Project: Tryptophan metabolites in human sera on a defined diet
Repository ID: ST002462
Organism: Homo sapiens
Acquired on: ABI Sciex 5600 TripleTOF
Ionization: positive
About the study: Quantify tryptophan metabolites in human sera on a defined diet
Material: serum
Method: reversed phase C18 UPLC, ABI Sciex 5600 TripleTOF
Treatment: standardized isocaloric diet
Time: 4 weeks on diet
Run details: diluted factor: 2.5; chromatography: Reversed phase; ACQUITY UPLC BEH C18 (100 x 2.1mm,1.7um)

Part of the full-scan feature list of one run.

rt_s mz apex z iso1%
708 279.127 4.4e2 - -
708 172.995 2.6e2 - -
708 123.093 1.8e2 - -
708 222.210 1.7e2 - -
708 213.135 1.7e2 - -
708 269.207 1.7e2 - -
708 126.982 1.4e2 - -
708 169.105 1.4e2 - -
711 421.355 1.1e3 1 29
711 195.091 6.1e2 - -
711 381.232 4.0e2 - -
711 274.119 3.7e2 - -
711 271.118 2.8e2 - -
711 295.187 2.5e2 - -
711 224.095 2.4e2 - -
711 336.169 1.6e2 - -
711 205.181 1.5e2 - -
711 84.050 1.0e2 - -
713 479.250 1.1e3 - -
713 141.972 4.3e2 - -
713 167.122 3.5e2 - -
713 113.972 3.5e2 - -
713 219.161 3.2e2 - -
713 209.140 1.7e2 - -
713 198.171 1.6e2 - -
713 70.996 1.6e2 - -
713 85.947 1.5e2 - -
713 102.099 1.4e2 - -
713 309.240 1.4e2 - -
715 185.137 8.6e2 - -
715 499.315 4.0e2 - -
715 205.108 3.4e2 - -
715 330.303 2.9e2 - -
715 187.168 1.4e2 - -
720 240.223 1.2e3 - -
720 299.174 1.1e3 - -
720 350.272 9.0e2 - -
720 300.179 3.7e2 - -
720 341.135 3.6e2 - -
720 466.353 2.6e2 - -
720 339.307 2.6e2 - -
720 301.179 2.4e2 - -
720 327.117 1.5e2 - -
720 453.264 1.4e2 - -
720 235.160 1.3e2 - -
720 367.219 1.2e2 - -
720 265.227 1.2e2 - -
722 296.293 9.5e2 1 29
722 242.239 4.6e2 - -
722 184.094 1.6e2 - -
722 199.118 1.4e2 - -
722 265.138 1.1e2 - -
725 358.339 9.5e2 - -
725 297.203 7.5e2 - -
725 356.250 3.0e2 - -
725 188.147 2.1e2 - -
725 403.143 1.2e2 - -
725 52.021 9.4e1 - -
725 53.847 9.1e1 - -
727 56.968 1.0e2 - -
729 441.303 1.1e3 - -
729 221.178 6.4e2 - -
729 275.218 5.3e2 - -
729 239.191 4.6e2 - -
729 365.322 4.5e2 - -
729 423.291 3.9e2 - -
729 459.317 3.5e2 - -
729 308.258 1.9e2 - -
729 377.278 1.1e2 - -
729 195.160 1.0e2 - -
729 198.173 9.7e1 - -
729 218.132 8.9e1 - -
731 394.344 1.0e3 - -
731 359.283 1.0e3 1 24
731 369.238 2.9e2 - -
731 371.147 1.7e2 - -
731 252.187 1.4e2 - -
731 345.207 8.7e1 - -
734 403.316 1.3e3 1 24
734 352.288 1.1e3 - -
734 149.037 9.8e2 - -
734 289.176 7.5e2 - -
734 281.206 7.3e2 - -
734 227.190 5.2e2 - -
734 328.288 4.4e2 - -
734 291.189 4.3e2 - -
734 367.256 3.4e2 - -
734 249.176 2.5e2 - -
734 353.200 1.9e2 - -
736 283.222 4.4e2 - -
736 121.112 3.8e2 - -
736 251.192 2.0e2 - -
736 307.190 1.7e2 - -
738 257.100 7.5e2 - -
738 343.289 6.8e2 - -
738 487.348 3.6e2 - -
738 348.255 1.8e2 - -
738 374.276 1.5e2 - -
741 447.348 8.4e2 - -
741 323.222 6.0e2 - -
741 491.381 5.8e2 - -
741 486.426 2.6e2 - -
741 409.272 1.6e2 - -
741 240.222 1.2e2 - -
743 437.268 1.3e3 - -
743 325.202 5.6e2 - -
743 492.382 4.4e2 - -
743 449.391 4.3e2 - -
743 381.328 4.3e2 - -
743 442.392 3.7e2 - -
743 398.361 2.9e2 - -
743 425.362 2.1e2 - -
743 477.351 1.9e2 - -
743 324.217 1.9e2 - -
743 341.285 1.7e2 - -
743 340.213 1.6e2 - -
745 235.195 8.8e2 - -
745 208.153 3.5e2 - -
745 188.075 1.5e2 - -
745 167.159 1.3e2 - -
745 296.330 1.1e2 - -
748 357.270 1.0e3 - -
748 392.344 8.5e2 - -
748 213.172 7.5e2 - -
748 171.119 6.6e2 - -
748 237.176 6.3e2 - -
748 337.240 4.8e2 - -
748 393.346 3.8e2 - -
748 179.125 3.2e2 - -
748 306.240 2.8e2 - -
748 215.150 2.8e2 - -
748 313.239 2.7e2 - -
748 284.254 2.6e2 - -
748 448.352 2.5e2 - -
748 198.172 2.4e2 - -
748 353.236 2.2e2 - -
748 207.122 1.6e2 - -
748 79.027 1.1e2 - -
750 225.210 1.4e3 - -
750 207.197 1.1e3 - -
750 361.293 8.0e2 - -
750 189.184 6.9e2 - -
750 465.346 6.0e2 - -
750 282.238 5.9e2 - -
750 169.140 5.6e2 - -
750 266.241 5.2e2 - -
750 338.241 4.1e2 - -
750 373.265 4.0e2 - -
750 117.970 3.1e2 - -
750 163.128 3.0e2 - -
750 309.242 2.6e2 - -
750 123.092 2.4e2 - -
750 359.338 2.3e2 - -
750 133.113 2.2e2 - -
750 99.977 2.2e2 - -
750 337.205 2.1e2 - -
750 187.081 1.6e2 - -
750 301.111 1.6e2 - -
750 159.133 1.4e2 - -
750 101.973 1.4e2 - -
750 114.982 1.3e2 - -
752 219.199 1.0e3 1 26
752 411.289 8.9e2 - -
752 464.342 7.1e2 - -
752 457.338 7.1e2 - -
752 237.212 7.0e2 - -
752 123.128 2.9e2 - -
752 309.203 2.8e2 - -
752 69.049 2.6e2 - -
752 183.157 2.4e2 - -
752 395.283 1.9e2 - -
752 210.133 1.4e2 - -
752 53.847 1.2e2 - -
752 419.366 1.1e2 - -
754 281.205 1.2e3 1 18
754 199.154 1.1e3 - -
754 347.224 9.2e2 - -
754 241.207 9.1e2 - -
754 223.192 5.4e2 - -
754 395.219 4.0e2 - -
754 373.233 3.2e2 - -
754 270.281 2.9e2 - -
754 163.165 2.4e2 - -
754 129.066 2.1e2 - -
754 123.067 1.8e2 - -
754 276.264 1.2e2 - -
757 381.271 1.0e3 - -
757 251.266 7.7e2 - -
757 312.291 7.5e2 - -
757 381.359 6.9e2 - -
757 193.143 6.8e2 - -
757 200.186 6.4e2 - -
757 313.181 5.1e2 - -
757 383.342 4.5e2 - -
757 382.269 4.3e2 - -
757 147.131 3.7e2 - -
757 293.207 3.1e2 - -
757 91.061 2.1e2 - -
757 128.967 2.0e2 - -
757 355.154 1.8e2 - -
761 351.030 1.4e3 - -
761 327.049 1.3e3 - -
761 368.285 1.3e3 - -
761 329.045 1.2e3 - -
761 249.213 6.4e2 - -
761 319.228 4.6e2 - -
761 98.992 2.8e2 - -
761 165.107 1.8e2 - -
764 449.392 1.0e3 - -
764 269.278 9.6e2 - -
764 98.969 8.0e2 - -
764 469.344 7.1e2 - -
764 184.093 6.6e2 - -
764 286.177 6.2e2 - -
764 279.264 5.0e2 - -
764 126.972 4.8e2 - -
764 269.205 4.2e2 - -
764 370.301 3.9e2 - -
764 273.198 3.8e2 - -
764 480.370 3.4e2 - -
764 328.288 3.4e2 - -
764 233.253 3.0e2 - -
764 316.259 2.7e2 - -
764 322.198 2.1e2 - -
764 386.374 1.9e2 - -
764 145.969 1.9e2 - -
764 81.076 1.7e2 - -
764 187.078 1.6e2 - -
766 451.286 6.8e2 - -
766 157.100 6.5e2 - -
766 185.135 3.5e2 - -
766 84.003 2.6e2 - -
766 61.043 2.6e2 - -
766 111.090 1.6e2 - -
766 199.191 1.5e2 - -
771 241.207 1.3e3 - -
771 265.208 2.8e2 - -
771 181.141 2.3e2 - -
773 217.129 7.5e2 - -
773 255.187 5.1e2 - -
773 205.108 3.9e2 - -
773 252.264 3.8e2 - -
773 220.137 3.8e2 - -
773 263.193 2.8e2 - -
773 278.281 2.3e2 - -
773 207.158 2.2e2 - -
773 90.515 2.1e2 - -
773 107.095 1.7e2 - -
773 94.072 1.2e2 - -
775 351.322 8.5e2 - -
775 213.171 8.2e2 - -
775 212.187 6.3e2 - -
775 53.016 4.9e2 - -
775 455.318 4.4e2 - -
775 396.289 4.4e2 - -
775 483.412 3.6e2 - -
775 495.317 3.6e2 - -
775 188.148 3.5e2 - -
775 69.998 3.2e2 - -
775 149.147 3.0e2 - -
775 136.125 2.8e2 - -
775 149.109 2.5e2 - -
775 210.134 2.3e2 - -
775 351.829 1.8e2 - -
775 239.263 1.2e2 - -
775 395.217 1.2e2 - -
775 169.104 1.1e2 - -
775 270.311 1.0e2 - -
777 344.288 1.4e3 1 27
777 250.206 9.5e2 - -
777 172.151 9.3e2 - -
777 320.256 7.9e2 - -
777 429.359 6.8e2 - -
777 124.098 6.8e2 - -
777 305.194 6.4e2 - -
777 456.409 6.4e2 - -
777 108.090 5.2e2 - -
777 239.117 4.7e2 - -
777 269.207 4.4e2 - -
777 312.291 4.3e2 - -
777 143.973 4.2e2 - -
777 183.157 4.1e2 - -
777 173.096 3.9e2 - -
777 352.260 3.9e2 - -
777 114.101 3.7e2 - -
777 137.110 3.7e2 - -
777 222.171 3.5e2 - -
777 150.142 3.4e2 - -
777 100.965 3.1e2 - -
777 371.360 3.0e2 - -
777 234.118 2.8e2 - -
777 482.382 2.5e2 - -
777 295.189 2.4e2 - -
777 393.271 2.3e2 - -
777 307.187 2.2e2 - -
777 199.117 1.8e2 - -
777 123.127 1.6e2 - -
777 313.310 1.5e2 - -
777 242.312 1.3e2 - -
780 68.016 1.4e3 - -
780 200.187 8.9e2 - -
780 350.273 7.7e2 - -
780 375.335 7.2e2 - -
780 80.055 5.4e2 - -
780 315.310 4.2e2 - -
780 163.128 4.2e2 - -
780 351.222 4.2e2 - -
780 332.258 2.3e2 - -
780 95.093 2.0e2 - -
780 356.341 1.6e2 - -
782 221.214 1.1e3 - -
782 227.189 9.8e2 - -
782 465.305 8.9e2 - -
782 171.118 8.6e2 - -
782 177.145 7.1e2 - -
782 296.257 6.0e2 - -
782 295.225 5.1e2 - -
782 203.201 4.9e2 - -
782 449.388 2.5e2 - -
784 425.268 5.1e2 - -
784 395.287 2.2e2 - -
787 384.283 3.8e2 - -
787 460.338 3.5e2 - -
787 269.263 3.2e2 - -
787 307.262 2.8e2 - -
787 300.180 2.5e2 - -
787 280.195 1.2e2 - -
789 153.142 1.4e3 - -
789 249.212 1.2e3 - -
789 447.329 7.1e2 2 34
789 135.129 5.6e2 - -
789 291.191 5.4e2 - -
789 227.225 4.4e2 - -
789 409.271 3.6e2 - -
789 313.182 3.3e2 - -
789 422.836 2.7e2 - -
791 285.238 7.5e2 - -
791 335.166 7.2e2 - -
791 492.370 6.6e2 - -
791 421.272 4.1e2 - -
791 349.232 3.9e2 - -
791 379.296 3.5e2 - -
791 311.164 3.4e2 - -
791 309.204 3.3e2 - -
791 111.126 3.3e2 - -
791 425.819 2.8e2 - -
791 363.259 2.3e2 - -
791 466.869 2.3e2 - -
791 377.313 2.2e2 - -
791 444.852 1.9e2 - -
791 266.206 1.8e2 - -
791 355.152 1.6e2 - -
794 359.266 8.0e2 - -
794 219.198 6.8e2 - -
794 363.342 6.1e2 - -
794 237.174 4.7e2 - -
794 309.241 4.5e2 - -
794 355.333 3.6e2 - -
794 267.226 2.7e2 - -
794 411.289 2.6e2 - -
794 436.334 2.3e2 - -
794 353.324 1.9e2 - -
794 345.244 1.9e2 - -
794 419.293 1.5e2 - -
794 369.232 1.3e2 - -
794 334.351 1.3e2 - -
796 339.255 1.4e3 - -
796 409.393 1.2e3 - -
796 363.298 6.3e2 - -
796 291.229 2.6e2 - -
796 282.312 1.6e2 - -
796 357.248 1.2e2 - -
798 405.253 7.4e2 - -
798 271.294 6.2e2 - -
798 479.321 2.1e2 - -
800 483.321 1.1e3 - -
800 125.107 6.8e2 - -
800 261.251 5.2e2 - -
800 358.266 4.8e2 - -
800 371.359 3.5e2 - -
800 153.106 3.4e2 - -
800 135.093 2.7e2 - -
800 396.323 2.1e2 - -
800 407.333 1.8e2 - -
803 470.428 1.2e3 - -
803 325.238 1.1e3 - -
803 423.288 1.0e3 - -
803 414.241 7.9e2 - -
803 416.267 5.6e2 - -
803 307.225 4.7e2 - -
803 283.296 2.7e2 - -
803 321.242 2.3e2 - -
803 356.398 1.7e2 - -
805 498.374 1.3e3 2 50
805 443.348 1.1e3 - -
805 155.122 1.1e3 - -
805 480.368 1.0e3 - -
805 473.878 9.0e2 2 70
805 281.205 8.7e2 - -
805 212.188 8.4e2 - -
